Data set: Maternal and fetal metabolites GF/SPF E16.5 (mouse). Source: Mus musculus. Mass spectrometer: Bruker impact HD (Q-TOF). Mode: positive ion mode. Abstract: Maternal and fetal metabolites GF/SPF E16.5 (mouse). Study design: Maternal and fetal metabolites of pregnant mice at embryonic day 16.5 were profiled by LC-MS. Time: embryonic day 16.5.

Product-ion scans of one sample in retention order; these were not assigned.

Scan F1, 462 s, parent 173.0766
102.952:12 113.964:7 128.045:7 130.057:7 130.933:7 131.929:9 150.003:15 150.965:7 164.038:9 173.074:100

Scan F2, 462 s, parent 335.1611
179.014:11 190.024:12 191.027:13 207.041:10 227.200:13 236.986:12 255.025:10 269.968:11 315.028:15 335.157:100

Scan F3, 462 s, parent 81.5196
75.012:7 76.517:14 79.017:100 79.307:4 79.526:4

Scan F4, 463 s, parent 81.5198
76.512:21 79.018:100 79.165:12

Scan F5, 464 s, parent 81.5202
76.514:29 79.017:100 79.793:7

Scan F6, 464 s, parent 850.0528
129.106:11 505.841:10 563.970:12 607.036:11 655.984:11 656.982:10 675.979:16 808.005:100 808.996:21 850.046:41

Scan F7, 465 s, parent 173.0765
94.996:9 118.906:9 125.965:8 131.931:20 132.003:9 136.971:13 149.941:10 151.941:17 161.996:9 173.076:100

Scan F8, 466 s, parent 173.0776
82.012:10 90.948:9 115.052:10 125.963:10 131.083:9 131.928:12 132.003:21 142.954:9 149.942:22 173.076:100

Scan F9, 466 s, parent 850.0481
334.938:6 437.192:32 451.955:7 458.863:8 664.321:7 675.969:12 808.001:100 809.014:13 823.199:11 850.037:12

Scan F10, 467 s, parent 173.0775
112.943:6 130.021:6 130.931:8 132.003:28 133.933:9 143.995:8 145.964:8 149.941:12 150.012:6 173.075:100

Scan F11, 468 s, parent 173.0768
88.073:11 131.913:4 132.100:9 132.933:6 132.962:15 133.904:4 133.931:7 155.972:10 173.076:100

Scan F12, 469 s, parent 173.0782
125.994:6 130.934:5 131.931:10 137.965:14 149.938:17 150.967:5 154.972:6 155.078:6 155.976:6 173.078:100

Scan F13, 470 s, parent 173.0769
98.975:10 102.944:9 106.057:18 131.926:11 140.951:11 149.938:13 150.024:11 154.061:13 155.974:9 173.077:100

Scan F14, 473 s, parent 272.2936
82.946:8 137.099:8 158.924:7 233.899:8 238.912:9 241.061:10 241.163:8 249.006:7 255.170:13 272.295:100

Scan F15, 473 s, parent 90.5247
78.002:18 79.017:36 87.004:100 88.006:33 88.023:60

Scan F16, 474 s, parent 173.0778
97.066:5 118.958:7 130.062:8 130.932:7 131.926:15 150.011:7 151.933:5 157.966:5 167.985:6 173.076:100

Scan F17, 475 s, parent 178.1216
104.053:7 105.047:12 118.942:9 130.058:8 135.966:9 138.999:8 140.991:14 155.104:8 165.985:8 178.120:100

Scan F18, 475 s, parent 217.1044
133.929:11 140.992:14 150.958:10 174.956:10 176.954:21 176.972:21 177.018:11 192.996:11 207.073:16 217.104:100

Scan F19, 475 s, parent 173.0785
126.968:11 131.122:8 131.931:24 132.890:15 132.936:13 132.954:10 133.926:9 149.964:13 159.953:8 173.079:100

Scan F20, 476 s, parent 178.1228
75.044:9 76.929:8 112.993:16 119.045:10 135.935:14 137.967:9 149.869:14 155.968:14 159.008:7 178.120:100

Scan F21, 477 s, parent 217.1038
114.958:7 133.932:21 134.887:7 146.998:7 153.939:8 173.984:13 174.956:12 177.005:9 195.034:15 217.103:100

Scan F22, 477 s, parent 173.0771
100.034:11 132.884:11 132.962:15 133.932:9 135.923:9 145.031:10 149.937:13 152.964:10 164.085:9 173.078:100

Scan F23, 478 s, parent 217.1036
116.107:9 123.080:9 133.961:14 135.928:12 140.003:9 155.961:10 156.957:13 174.951:14 176.952:14 217.104:100

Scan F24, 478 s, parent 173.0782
120.957:8 128.963:8 131.930:20 131.949:11 132.005:24 132.958:16 137.962:8 154.963:8 167.947:15 173.075:100

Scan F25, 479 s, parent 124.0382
78.034:2 82.006:2 106.026:1 109.034:1 113.960:3 114.969:1 116.974:2 124.038:100

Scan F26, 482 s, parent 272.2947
107.075:5 118.921:5 135.006:5 136.930:12 154.901:5 186.108:5 191.968:10 199.067:5 227.993:6 272.293:100

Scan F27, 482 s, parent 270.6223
118.918:55 119.016:35 136.931:100 140.898:57 192.960:28 247.920:31 250.061:30 253.000:32 254.287:56 268.129:32

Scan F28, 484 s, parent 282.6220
95.087:56 118.921:52 136.931:94 157.890:53 178.015:48 192.959:75 226.950:48 228.983:100 234.921:78 243.139:100

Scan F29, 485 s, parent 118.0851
76.929:4 93.956:4 94.942:3 98.975:4 104.938:4 112.966:5 118.086:100

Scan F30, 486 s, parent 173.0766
90.947:15 124.077:15 131.932:12 131.956:9 132.003:13 133.929:12 149.939:38 154.969:17 155.977:13 173.077:100

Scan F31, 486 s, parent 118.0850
76.933:6 94.941:3 118.086:100

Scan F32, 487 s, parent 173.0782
125.985:12 129.102:10 131.929:9 132.004:8 137.967:7 141.975:8 149.936:7 150.963:8 167.974:18 173.079:100

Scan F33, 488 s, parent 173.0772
86.091:12 125.962:11 132.001:9 133.930:24 134.959:12 137.963:15 154.073:10 154.125:10 155.971:13 173.079:100

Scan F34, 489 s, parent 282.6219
118.918:31 136.929:100 154.942:44 192.954:39 201.069:17 209.984:23 221.225:20 240.260:29 243.135:64 261.864:21

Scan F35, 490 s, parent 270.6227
136.932:100 187.031:38 192.956:88 211.063:53 223.074:63 228.960:47 230.238:38 257.098:37 259.137:41 267.992:37

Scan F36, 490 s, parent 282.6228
118.917:29 136.931:36 172.951:25 192.956:31 196.950:25 228.974:36 243.134:100 244.142:38 258.976:26 278.909:24

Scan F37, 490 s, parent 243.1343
135.989:5 141.070:5 159.967:4 196.019:5 201.005:4 206.182:5 208.000:4 212.081:8 233.035:4 243.134:100

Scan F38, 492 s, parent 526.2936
119.086:18 339.291:16 385.280:29 387.285:20 432.952:17 476.700:15 481.231:23 508.275:24 524.295:17 526.286:100

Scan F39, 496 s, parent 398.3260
85.027:32 95.087:8 137.051:9 144.101:7 184.072:19 259.918:8 353.914:7 379.310:16 396.269:8 398.325:100

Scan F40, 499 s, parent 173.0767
128.110:9 131.927:22 132.959:6 148.946:12 149.940:11 149.962:12 150.897:5 151.942:7 167.008:7 173.078:100

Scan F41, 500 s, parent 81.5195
79.017:100

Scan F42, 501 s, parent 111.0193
77.998:27 87.003:100 88.002:84 88.023:32 89.002:23 97.007:77 97.025:28 99.011:62 99.946:19 100.014:42

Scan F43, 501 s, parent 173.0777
95.050:12 128.983:9 130.063:8 131.927:14 131.943:9 132.957:8 133.898:8 133.925:14 142.948:9 173.079:100

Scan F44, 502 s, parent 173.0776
83.934:8 109.100:14 113.955:10 125.965:11 131.930:18 150.013:11 153.962:9 155.961:13 170.987:12 173.076:100

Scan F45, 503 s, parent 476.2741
195.005:9 291.832:8 313.275:21 376.046:9 413.211:8 415.215:15 431.200:12 433.231:61 434.230:18 476.278:100

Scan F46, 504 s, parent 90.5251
75.008:8 77.997:20 79.000:10 79.021:10 87.004:100 88.003:33 89.013:9

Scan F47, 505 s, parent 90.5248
77.998:31 78.995:19 79.018:13 87.004:100 88.003:44

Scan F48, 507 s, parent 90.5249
77.997:27 79.000:31 79.018:13 84.050:5 87.002:100 88.002:33

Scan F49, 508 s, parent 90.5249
77.999:52 78.998:27 85.051:3 86.955:5 87.003:100 88.003:37 89.000:6

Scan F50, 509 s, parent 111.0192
78.000:34 78.997:42 87.004:100 88.005:76 89.003:12 97.009:96 98.011:14 99.012:48 100.012:46 106.017:32

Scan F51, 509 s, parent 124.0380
78.031:2 80.050:1 99.947:1 109.940:1 113.963:4 115.939:1 115.953:1 115.967:1 116.971:1 124.038:100

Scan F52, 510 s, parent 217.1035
114.143:12 133.929:9 151.937:24 153.943:11 164.095:18 174.906:8 195.013:7 206.041:7 213.957:9 217.105:100

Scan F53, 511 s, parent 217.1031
80.946:10 133.931:19 156.889:7 158.014:7 174.955:20 176.953:12 195.050:7 199.169:7 202.956:7 217.103:100

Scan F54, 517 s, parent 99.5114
76.999:18 78.001:21 78.998:31 83.050:12 83.994:12 87.003:100 88.002:59 96.008:36 97.008:96 97.996:18

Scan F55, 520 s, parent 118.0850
93.943:7 103.936:6 114.963:4 118.085:100

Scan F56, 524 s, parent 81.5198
76.508:10 79.018:100

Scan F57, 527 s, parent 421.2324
86.096:4 146.984:7 231.153:4 237.000:6 321.143:11 339.250:5 400.745:9 419.112:6 419.177:17 421.231:100

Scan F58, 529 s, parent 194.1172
114.950:6 131.002:10 135.041:36 151.980:6 160.003:7 170.947:6 179.021:5 194.115:100

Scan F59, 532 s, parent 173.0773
113.943:12 115.969:15 131.914:15 132.957:13 137.065:15 140.940:15 145.040:9 149.958:13 150.008:10 173.078:100

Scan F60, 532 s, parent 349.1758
125.000:16 184.060:11 195.126:15 267.930:14 270.710:10 291.177:13 304.821:10 305.899:10 347.174:17 349.178:100

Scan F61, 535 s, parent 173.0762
74.929:11 90.946:16 110.966:7 115.072:11 131.927:15 133.927:28 149.959:26 150.005:12 166.999:10 173.078:100

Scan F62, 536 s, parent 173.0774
125.962:16 131.928:40 131.975:9 133.926:14 143.970:9 153.955:10 154.965:9 163.971:29 167.940:8 173.077:100

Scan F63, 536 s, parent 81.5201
79.017:100 79.965:6

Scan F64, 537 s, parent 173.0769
121.006:16 125.964:9 126.971:12 131.931:27 133.927:15 133.958:9 151.940:9 155.955:9 156.990:11 173.077:100

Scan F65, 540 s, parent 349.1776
184.072:19 185.075:6 193.122:7 228.896:7 231.967:8 238.978:9 308.900:9 312.131:8 347.342:7 349.176:100

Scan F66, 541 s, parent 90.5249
77.999:26 78.998:16 82.996:15 86.976:7 87.002:100 88.003:78

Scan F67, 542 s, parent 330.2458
165.113:12 234.849:13 240.270:36 246.888:14 247.874:13 263.827:16 284.229:13 313.206:20 328.257:15 330.242:100

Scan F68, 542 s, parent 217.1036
116.989:10 122.894:10 133.930:14 135.922:9 159.001:12 173.918:10 186.994:11 192.909:19 205.133:10 217.104:100

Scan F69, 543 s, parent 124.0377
96.045:1 113.946:1 113.963:4 115.958:1 116.967:2 118.977:2 124.038:100

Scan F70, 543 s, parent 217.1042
133.923:9 149.013:10 151.937:11 153.936:10 174.953:20 174.992:10 176.021:15 181.151:10 214.116:14 217.106:100

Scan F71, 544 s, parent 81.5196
76.514:18 79.017:100

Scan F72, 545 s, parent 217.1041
111.086:5 133.928:20 135.923:14 150.028:6 153.936:9 158.988:6 160.051:6 172.058:6 173.981:6 217.103:100

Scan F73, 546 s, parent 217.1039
98.976:12 116.004:9 151.941:16 153.941:12 158.008:10 174.954:13 176.952:13 184.978:13 194.983:12 217.104:100

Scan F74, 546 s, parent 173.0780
100.942:7 131.926:21 132.955:9 137.956:8 148.981:8 149.935:8 149.969:9 155.971:10 163.952:10 173.077:100

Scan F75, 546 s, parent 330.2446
77.006:21 149.086:13 192.945:13 199.929:15 224.126:13 274.957:22 295.202:22 316.938:13 320.892:13 330.247:100

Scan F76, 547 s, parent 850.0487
184.070:19 247.204:18 575.284:16 612.712:15 675.976:17 789.068:16 807.933:30 808.002:100 809.000:37 850.046:34

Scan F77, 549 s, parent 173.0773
110.977:8 115.092:10 130.158:9 131.928:18 132.955:7 133.921:7 141.059:7 162.971:7 167.966:9 173.077:100

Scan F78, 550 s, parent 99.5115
79.000:75 83.994:15 87.005:42 88.002:47 92.999:27 97.010:100

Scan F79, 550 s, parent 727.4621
146.984:5 184.073:23 185.069:4 298.188:4 542.484:6 666.481:6 717.917:4 724.514:9 725.559:34 727.457:100

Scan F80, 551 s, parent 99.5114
75.948:26 79.998:33 87.001:100 88.004:53 89.003:24 90.007:36 96.006:34 97.010:36

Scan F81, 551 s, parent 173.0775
90.949:12 110.915:13 111.982:9 126.037:13 130.061:14 131.057:14 133.929:28 149.955:12 155.975:8 173.080:100

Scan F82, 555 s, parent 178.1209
115.959:8 119.048:14 120.053:5 134.932:5 135.923:21 137.917:6 155.975:4 178.120:100

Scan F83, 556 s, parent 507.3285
136.932:5 367.319:4 368.328:6 381.188:9 414.014:4 420.814:6 437.850:5 439.510:4 458.800:5 507.327:100

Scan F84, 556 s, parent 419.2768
85.102:11 132.988:6 293.320:6 309.104:6 310.855:9 335.161:6 362.260:8 371.268:14 371.778:7 419.276:100

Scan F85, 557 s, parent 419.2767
81.065:13 154.944:14 162.940:14 371.263:22 380.258:20 380.762:12 385.346:13 389.256:16 391.758:13 419.277:100

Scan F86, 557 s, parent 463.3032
184.076:12 267.262:10 282.117:10 315.968:7 345.235:8 346.958:10 395.295:9 429.254:9 432.758:8 463.304:100

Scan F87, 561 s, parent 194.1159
95.081:6 111.088:5 135.041:15 152.928:5 154.963:4 165.066:6 167.070:5 169.942:5 169.991:9 194.119:100

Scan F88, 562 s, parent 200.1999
98.973:6 118.939:13 147.074:6 157.974:6 158.009:9 158.985:7 159.942:8 175.986:9 177.963:6 200.198:100

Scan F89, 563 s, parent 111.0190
87.004:54 87.049:14 88.003:71 88.051:12 97.009:100 98.005:22 98.995:12 99.010:20 100.012:55 111.020:25

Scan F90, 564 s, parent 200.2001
118.942:9 131.992:14 133.991:14 157.972:40 158.009:11 175.984:40 176.019:9 177.984:13 182.954:9 200.200:100

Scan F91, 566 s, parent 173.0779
125.964:9 130.056:10 131.921:11 132.883:7 146.032:12 149.945:5 151.939:8 155.951:7 167.976:9 173.080:100

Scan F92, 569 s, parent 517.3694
184.879:3 185.948:3 274.165:4 287.959:3 298.987:3 415.008:3 418.200:3 456.358:3 515.678:4 517.369:100

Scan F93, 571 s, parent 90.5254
78.000:9 79.000:22 79.016:15 82.995:24 87.003:32 88.003:100

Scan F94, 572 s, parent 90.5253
75.010:8 78.998:25 79.017:9 83.995:8 87.004:37 88.005:100 88.075:6 89.001:8

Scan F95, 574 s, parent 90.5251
75.009:12 77.998:11 78.998:36 79.016:45 87.003:100 88.003:65

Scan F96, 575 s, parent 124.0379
80.047:2 101.013:2 104.009:3 107.064:1 112.949:3 113.962:11 115.940:2 115.963:3 116.970:3 124.038:100

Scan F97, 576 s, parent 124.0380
80.048:2 81.050:1 100.945:1 111.004:1 113.963:9 115.961:1 116.969:1 117.957:1 124.038:100

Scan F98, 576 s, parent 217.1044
133.926:13 151.938:13 153.941:8 155.978:7 158.019:11 174.951:15 195.059:6 206.092:10 211.995:7 217.103:100

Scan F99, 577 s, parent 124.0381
84.959:2 96.897:3 108.957:2 113.958:4 115.940:2 124.038:100

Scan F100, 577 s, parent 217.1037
129.073:10 133.923:17 134.884:9 135.922:22 151.935:16 153.937:11 156.101:9 194.913:12 200.105:14 217.104:100
